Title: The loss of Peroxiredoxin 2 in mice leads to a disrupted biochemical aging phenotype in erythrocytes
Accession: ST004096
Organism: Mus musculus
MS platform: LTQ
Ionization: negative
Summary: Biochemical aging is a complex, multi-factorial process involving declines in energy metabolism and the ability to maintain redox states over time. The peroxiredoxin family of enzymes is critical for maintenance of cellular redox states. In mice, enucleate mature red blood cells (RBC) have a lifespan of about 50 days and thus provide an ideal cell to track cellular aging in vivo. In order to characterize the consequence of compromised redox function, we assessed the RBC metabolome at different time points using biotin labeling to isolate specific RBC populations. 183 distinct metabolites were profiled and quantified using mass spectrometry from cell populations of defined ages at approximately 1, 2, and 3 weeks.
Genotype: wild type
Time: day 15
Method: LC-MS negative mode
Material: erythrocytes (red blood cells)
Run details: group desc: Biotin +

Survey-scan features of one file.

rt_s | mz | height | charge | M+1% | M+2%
66 | 630.8 | 9.5e2 | - | - | -
66 | 300.0 | 9.3e2 | - | - | -
67 | 212.4 | 8.1e3 | - | - | -
67 | 167.1 | 6.4e3 | - | - | -
67 | 211.2 | 3.5e3 | - | - | -
67 | 325.1 | 2.9e3 | 1 | 22 | -
67 | 334.8 | 1.8e3 | - | - | -
67 | 148.2 | 5.6e3 | - | - | -
67 | 662.9 | 1.1e3 | 1 | 45 | -
67 | 274.3 | 9.5e2 | - | - | -
68 | 275.0 | 1.2e3 | - | - | -
68 | 235.0 | 1.6e3 | - | - | -
68 | 252.1 | 9.5e2 | - | - | -
68 | 250.2 | 9.3e2 | - | - | -
69 | 216.5 | 1.5e3 | - | - | -
69 | 422.9 | 2.5e3 | - | - | -
69 | 150.3 | 1.1e4 | - | - | -
69 | 272.3 | 9.6e2 | - | - | -
70 | 111.3 | 3.6e3 | - | - | -
70 | 363.3 | 1.0e3 | - | - | -
71 | 345.1 | 1.1e3 | - | - | -
71 | 273.0 | 9.8e2 | - | - | -
71 | 204.1 | 9.6e2 | - | - | -
71 | 381.0 | 1.0e3 | - | - | -
72 | 222.4 | 1.8e3 | - | - | -
73 | 378.2 | 1.0e3 | - | - | -
73 | 252.0 | 1.3e3 | - | - | -
74 | 214.1 | 4.6e3 | - | - | -
74 | 623.7 | 1.8e3 | - | - | -
74 | 355.1 | 1.5e3 | 1 | 24 | 28
74 | 263.5 | 9.4e2 | - | - | -
75 | 320.4 | 1.8e3 | - | - | -
75 | 216.1 | 1.4e3 | - | - | -
75 | 351.2 | 9.4e2 | - | - | -
75 | 180.1 | 2.4e3 | - | - | -
75 | 220.1 | 1.5e3 | - | - | -
75 | 293.1 | 1.1e3 | 1 | 33 | -
76 | 235.0 | 1.8e3 | - | - | -
76 | 333.5 | 9.5e2 | - | - | -
76 | 734.9 | 9.3e2 | - | - | -
